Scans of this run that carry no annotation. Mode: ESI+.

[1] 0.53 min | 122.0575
strong (>30%): 122.058
weak (<5%): 77.039 92.058 93.073 103.054 116.966

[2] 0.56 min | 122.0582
strong (>30%): 122.057
medium (5-30%): 99.949

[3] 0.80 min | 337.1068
strong (>30%): 337.105
medium (5-30%): 131.035 157.145 182.993 195.026 230.007 277.127 294.064 326.903 331.221

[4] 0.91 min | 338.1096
strong (>30%): 141.064 192.892 278.056 280.068 295.939 299.020 302.117 329.069 331.235 333.906

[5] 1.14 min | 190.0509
strong (>30%): 190.050
medium (5-30%): 84.962 95.061 100.027 129.058 131.925 166.004 168.000 172.042 175.110

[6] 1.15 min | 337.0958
strong (>30%): 141.126 233.066 238.124 240.948 273.137 287.887 291.945 302.872 313.203 331.222

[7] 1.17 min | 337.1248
strong (>30%): 129.100 210.900 212.985 220.047 238.904 242.912 257.241 297.159 316.945 332.221

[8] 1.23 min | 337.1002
strong (>30%): 137.042 163.030 229.008 262.993 272.011 290.895 313.755 320.891 331.223 332.040

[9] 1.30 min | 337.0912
strong (>30%): 95.080 131.962 163.048 169.131 175.018 188.999 195.019 264.960 277.910 291.236

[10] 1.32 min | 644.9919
strong (>30%): 250.935 370.977 396.772 420.896 527.090 534.890 543.066 556.852 567.106 597.404

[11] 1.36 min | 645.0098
strong (>30%): 211.907 256.991 282.914 307.117 374.929 437.946 466.851 543.202 547.420 645.003

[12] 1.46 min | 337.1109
strong (>30%): 206.118 280.017 317.212
medium (5-30%): 113.057 165.025 165.051 175.034 188.031 208.127 313.201

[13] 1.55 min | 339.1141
strong (>30%): 337.107
medium (5-30%): 123.040 130.164 169.026 200.009 220.030 222.037 251.147 294.967 298.733

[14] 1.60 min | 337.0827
strong (>30%): 156.995 206.114 216.047 230.885 273.021 294.955 300.034 305.322 331.215 335.310

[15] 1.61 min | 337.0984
strong (>30%): 337.101
medium (5-30%): 237.056 238.040 240.064 255.059 273.112 279.963 304.010 317.103 332.186

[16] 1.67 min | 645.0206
strong (>30%): 250.937 302.929 337.373 488.779 504.426 536.700 599.095 641.491 645.029
medium (5-30%): 313.207

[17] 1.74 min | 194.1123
strong (>30%): 89.045 107.046 135.043 136.954 138.069 141.935 149.007 178.935 190.011

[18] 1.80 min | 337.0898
strong (>30%): 126.082 137.132 142.026 159.090 196.002 204.011 206.126 214.947 284.037 331.218

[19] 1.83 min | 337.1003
strong (>30%): 337.103
medium (5-30%): 114.969 121.086 188.922 198.050 267.053 301.332 312.087 313.207 325.071

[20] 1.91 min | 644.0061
strong (>30%): 644.013
medium (5-30%): 313.995 372.962 409.965 446.923 486.213 578.626 602.971 622.042 641.006

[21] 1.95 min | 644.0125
strong (>30%): 644.008
medium (5-30%): 268.876 334.961 337.064 385.111 467.477 472.486 480.823 602.010 640.996

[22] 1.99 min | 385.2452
strong (>30%): 215.139
medium (5-30%): 124.863 126.024 199.850 216.139 318.879 329.959 351.920 358.873 373.106

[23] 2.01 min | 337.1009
strong (>30%): 337.103
medium (5-30%): 166.007 180.017 210.979 260.869 296.957 308.972 312.241 315.069 332.219

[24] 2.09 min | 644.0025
strong (>30%): 644.009
medium (5-30%): 285.957 286.957 339.998 373.705 409.428 464.425 505.682 592.397 622.021

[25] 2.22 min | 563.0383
strong (>30%): 293.014
medium (5-30%): 156.016 271.031 292.970 294.015 295.011 363.010
weak (<5%): 272.032 327.308 376.992

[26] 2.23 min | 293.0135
strong (>30%): 293.017
medium (5-30%): 116.027 146.064 153.050 177.004 241.029 257.971 263.932 279.108 284.117

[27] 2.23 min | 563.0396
strong (>30%): 293.013
medium (5-30%): 271.034 294.012 295.010 296.014 311.020 363.018
weak (<5%): 156.007 326.987 398.492

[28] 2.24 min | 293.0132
strong (>30%): 293.012
medium (5-30%): 201.004 232.920 247.006 248.069 251.103 251.151 253.020 276.147 285.056

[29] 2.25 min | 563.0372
strong (>30%): 293.012
medium (5-30%): 148.990 271.035 294.018 294.967 295.012 369.442 504.078 513.918 518.298

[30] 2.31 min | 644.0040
strong (>30%): 644.009
medium (5-30%): 268.961 334.886 407.457 452.342 480.992 498.789 559.070 572.887 622.030

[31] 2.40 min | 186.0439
strong (>30%): 121.065 149.061
medium (5-30%): 107.050 177.022 186.044
weak (<5%): 103.055 120.933 150.064 156.998 163.943

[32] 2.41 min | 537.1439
strong (>30%): 223.028 241.038 371.080 389.091
medium (5-30%): 205.017 224.031 242.043 259.048 372.086 390.094

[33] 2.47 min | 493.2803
strong (>30%): 493.286
medium (5-30%): 155.120 196.987 198.164 265.084 270.082 291.054 301.085 388.954 491.289

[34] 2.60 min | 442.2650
strong (>30%): 442.270
medium (5-30%): 206.118 276.220 278.198 357.230 404.499
weak (<5%): 149.060 294.210 341.066 426.263

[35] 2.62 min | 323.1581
strong (>30%): 164.071 182.084
medium (5-30%): 116.992 136.077 165.074 239.966 266.042 266.877 271.042 287.154

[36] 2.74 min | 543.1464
strong (>30%): 543.151
medium (5-30%): 218.014 281.970 327.148 417.065 483.295 486.084 497.282 535.752 536.260

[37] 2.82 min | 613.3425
strong (>30%): 613.343
medium (5-30%): 138.179 216.027 396.463 406.040 519.181 533.127 553.536 592.387 610.407

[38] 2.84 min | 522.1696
strong (>30%): 123.044 165.054
medium (5-30%): 92.064 163.038 166.057 187.037 321.097 339.104 501.132 503.157

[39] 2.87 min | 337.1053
strong (>30%): 337.101
medium (5-30%): 165.051 176.102 181.952 185.052 223.085 232.056 241.118 295.044 320.161

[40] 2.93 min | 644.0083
strong (>30%): 644.009
medium (5-30%): 383.202 390.651 423.034 461.561 553.099 560.103 562.040 640.989 642.265

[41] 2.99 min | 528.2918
strong (>30%): 510.286 511.296
medium (5-30%): 128.071 177.055 412.316 413.326 430.342 439.042 508.297 512.296

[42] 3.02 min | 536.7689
strong (>30%): 527.767 528.269 528.768
medium (5-30%): 120.082 153.013 414.342 448.880 471.816 481.508 526.292

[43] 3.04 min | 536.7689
strong (>30%): 527.760 528.267
medium (5-30%): 125.117 136.077 165.056 360.049 461.064 527.813 528.755 529.276

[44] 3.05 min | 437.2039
strong (>30%): 437.200
medium (5-30%): 116.985 156.063 179.792 185.058 293.265 331.212 361.809 364.268 373.017

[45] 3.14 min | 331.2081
strong (>30%): 331.211
medium (5-30%): 132.057 180.974 212.897 232.045 289.053 301.071 308.906 312.144 329.204

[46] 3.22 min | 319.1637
strong (>30%): 148.075 166.086 194.084 291.171 301.155
medium (5-30%): 122.065 134.057 191.016 273.161 302.154

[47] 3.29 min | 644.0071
strong (>30%): 644.014
medium (5-30%): 115.058 161.097 238.120 388.984 392.828 523.531 591.068 596.983 635.995

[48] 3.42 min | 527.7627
strong (>30%): 527.767
medium (5-30%): 185.129 208.234 348.103 442.894 449.000 458.536 462.923 472.380 512.422

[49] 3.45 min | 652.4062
strong (>30%): 135.081 273.219 412.322 443.312 472.339 473.346 652.403
medium (5-30%): 161.132 413.320 414.324

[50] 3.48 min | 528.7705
strong (>30%): 528.772
medium (5-30%): 519.760
weak (<5%): 150.022 154.058 339.224 349.966 412.323 431.326 457.202 508.217

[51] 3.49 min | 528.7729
strong (>30%): 528.774
weak (<5%): 97.062 135.119 161.132 177.055 259.911 416.348 457.702 519.770 520.770

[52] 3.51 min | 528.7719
strong (>30%): 528.771
medium (5-30%): 519.765
weak (<5%): 85.029 416.367 438.146 457.219 457.708 458.218 458.705 479.143

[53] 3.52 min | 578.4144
strong (>30%): 155.086 236.041 240.190 244.029 255.213 327.663 337.117 515.878 525.008 560.396

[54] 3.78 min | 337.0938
strong (>30%): 124.077 131.068 159.054 182.074 200.967 205.022 243.089 277.142 295.195 306.897

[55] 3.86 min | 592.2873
strong (>30%): 343.162 592.291
medium (5-30%): 164.080 255.209 344.165 345.170 467.243 532.276 576.392 589.760

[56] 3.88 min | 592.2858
strong (>30%): 343.165 344.167
medium (5-30%): 164.071 175.149 203.148 255.207 345.169 414.332 466.236 532.250

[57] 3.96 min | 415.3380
strong (>30%): 112.080 313.212 415.337
medium (5-30%): 174.899 290.151 301.081 315.375 326.922 364.921 365.758

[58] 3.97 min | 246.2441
strong (>30%): 246.243
medium (5-30%): 204.906 225.093 227.182 228.231 236.961
weak (<5%): 87.991 129.072 161.001 188.083

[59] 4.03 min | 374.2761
strong (>30%): 355.263 356.266
medium (5-30%): 105.069 133.099 145.104 199.148 213.163 331.221 372.294 374.274

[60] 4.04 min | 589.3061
strong (>30%): 343.166 346.191 464.212 589.297
medium (5-30%): 344.167 348.206 392.193 465.225 466.233 467.236

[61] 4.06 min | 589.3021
strong (>30%): 343.163 465.222 466.231 589.297
medium (5-30%): 333.181 344.167 346.191 406.224 464.215 509.176

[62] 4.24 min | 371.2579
strong (>30%): 335.240 353.246 354.253 371.255
medium (5-30%): 147.116 163.118 183.115 311.202 317.224 353.205

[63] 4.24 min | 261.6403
strong (>30%): 232.122 241.127
medium (5-30%): 181.102 182.095 198.099 214.114 223.117 241.172 249.131 250.136

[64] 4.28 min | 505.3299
strong (>30%): 505.333
medium (5-30%): 168.018 187.147 214.988 420.517 441.025 459.400 464.230 466.505 477.020

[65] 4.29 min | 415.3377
strong (>30%): 396.324 415.343
medium (5-30%): 121.104 122.027 157.102 175.112 253.197 271.204 272.209 397.332

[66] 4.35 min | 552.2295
strong (>30%): 413.236 493.191 529.214
medium (5-30%): 175.147 245.100 269.108 395.223 414.244 511.210 530.221

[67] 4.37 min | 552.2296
strong (>30%): 395.226 413.233 511.202 529.215
medium (5-30%): 349.059 414.241 431.248 493.186 494.202 530.212

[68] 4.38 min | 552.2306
strong (>30%): 413.237 511.200 529.214
medium (5-30%): 395.228 414.239 431.242 493.198 512.206 530.220 552.229

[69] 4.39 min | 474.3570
strong (>30%): 273.221 357.278 414.338 474.354
medium (5-30%): 149.098 274.221 358.274 385.309 412.328 472.346

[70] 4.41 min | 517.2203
strong (>30%): 142.939 517.217
medium (5-30%): 157.088 323.154 351.182 403.327 404.250 435.173 478.728 515.390

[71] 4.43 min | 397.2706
strong (>30%): 397.267
medium (5-30%): 271.247 287.708 332.139 340.262 354.359 357.277 359.846 370.189 395.223

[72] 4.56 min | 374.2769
strong (>30%): 355.263 356.266
medium (5-30%): 145.100 185.132 213.164 239.178 245.151 254.203 337.251 374.277

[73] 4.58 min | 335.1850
strong (>30%): 135.116 191.021 225.066 255.022 270.040 291.091 299.218 300.073 303.077 325.041

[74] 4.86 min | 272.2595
strong (>30%): 254.249 272.258
medium (5-30%): 115.985 121.106 210.907 224.949 232.925 239.919 255.249 262.157

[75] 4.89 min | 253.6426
strong (>30%): 224.126
medium (5-30%): 170.100 176.937 181.094 206.247 215.107 217.968 221.936 233.132 237.219

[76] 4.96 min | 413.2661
strong (>30%): 413.270
medium (5-30%): 85.031 95.047 119.048 184.035 271.227 272.241 365.878 373.225 380.709

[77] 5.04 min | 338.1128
strong (>30%): 191.140 259.987 285.015 287.956 315.214 329.983 331.226 338.110
medium (5-30%): 101.059 313.913

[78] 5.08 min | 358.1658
strong (>30%): 358.164
medium (5-30%): 156.036 158.995 182.035 277.139 356.263
weak (<5%): 228.059 293.061 311.063 335.182

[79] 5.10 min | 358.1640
strong (>30%): 358.165
medium (5-30%): 156.035 237.063 277.138 311.060
weak (<5%): 149.013 182.035 228.057 293.057 335.203

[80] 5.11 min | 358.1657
strong (>30%): 358.163
medium (5-30%): 127.036 130.999 228.062 277.134
weak (<5%): 205.114 289.217 296.354 335.406 356.196

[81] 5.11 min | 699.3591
strong (>30%): 699.357
medium (5-30%): 159.011 170.996 277.145 290.985 460.854 537.300 555.031 560.487 696.358

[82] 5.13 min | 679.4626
strong (>30%): 679.461
medium (5-30%): 261.216 335.264 336.275 353.284 419.045 555.249 561.694 638.021 677.416

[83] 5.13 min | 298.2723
strong (>30%): 280.264 281.270
medium (5-30%): 82.064 95.087 137.139 147.120 258.060 270.931 278.980 279.224

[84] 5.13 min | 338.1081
strong (>30%): 166.061 220.968 235.001 254.895 271.922 279.068 315.665 319.055 331.196 338.108

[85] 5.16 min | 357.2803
strong (>30%): 357.280
medium (5-30%): 81.074 93.071 161.135 175.147 201.166 223.923 231.115 336.061 337.207

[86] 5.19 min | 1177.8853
strong (>30%): 357.279 785.593
medium (5-30%): 358.282 375.290 786.599
weak (<5%): 339.269 376.293 787.597

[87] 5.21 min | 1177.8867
strong (>30%): 357.279 785.592
medium (5-30%): 358.280 375.289 786.598
weak (<5%): 339.268 359.285 376.292 393.305 787.589

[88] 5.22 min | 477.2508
strong (>30%): 449.257 450.263
medium (5-30%): 395.224 396.229 413.238 431.253 432.246 440.753 467.266 477.258

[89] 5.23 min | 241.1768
strong (>30%): 241.180
medium (5-30%): 84.084 123.116 156.975 161.132 211.990 214.057 218.120 219.842 236.042

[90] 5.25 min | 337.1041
strong (>30%): 337.104
medium (5-30%): 84.086 201.043 274.121 284.141 328.059
weak (<5%): 211.067 228.183 229.076 265.132

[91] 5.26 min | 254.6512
strong (>30%): 81.070 177.086 225.128 234.138
medium (5-30%): 135.118 162.087 175.147 201.038 204.119 220.137

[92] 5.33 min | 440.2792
strong (>30%): 299.258
medium (5-30%): 109.099 121.098 123.119 177.138 252.899 278.046 300.261 301.259 404.350

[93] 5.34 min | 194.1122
strong (>30%): 87.062 130.127 133.099 135.044 136.044 154.975 170.956 172.982 181.066 191.989

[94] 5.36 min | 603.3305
strong (>30%): 299.259 518.289 566.306
medium (5-30%): 152.072 206.103 300.260 500.276 567.323 584.318 603.326

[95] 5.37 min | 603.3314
strong (>30%): 122.061 188.091 299.258 518.291 566.304 584.318 603.332
medium (5-30%): 152.066 220.042 585.324

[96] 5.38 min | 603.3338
strong (>30%): 188.093 299.256 518.289 566.306 584.326 603.334
medium (5-30%): 122.064 152.067 300.261 519.292

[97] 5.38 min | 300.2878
strong (>30%): 282.278
medium (5-30%): 85.105 228.011 252.270 264.275 265.269 276.962 283.286 284.281 300.285

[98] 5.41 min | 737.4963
strong (>30%): 737.505
medium (5-30%): 207.173 329.930 534.269 661.025 665.935 676.279
weak (<5%): 302.830 569.129 630.337

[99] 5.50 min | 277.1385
strong (>30%): 156.037 277.137
medium (5-30%): 83.086 131.001 147.028 149.010 161.014 177.004 191.024 261.235

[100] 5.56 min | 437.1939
strong (>30%): 299.259
medium (5-30%): 128.989 155.009 216.065 268.264 300.254 384.832 422.258 435.187 437.193

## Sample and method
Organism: Homo sapiens
Acquired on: impact
This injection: clinical group: healthy; time: day 24; material: feces; extract: ethanol-water (9:1); method: C18 reverse phase, ESI positive, Maxis Impact HD
Dataset: Malawi Legume Study
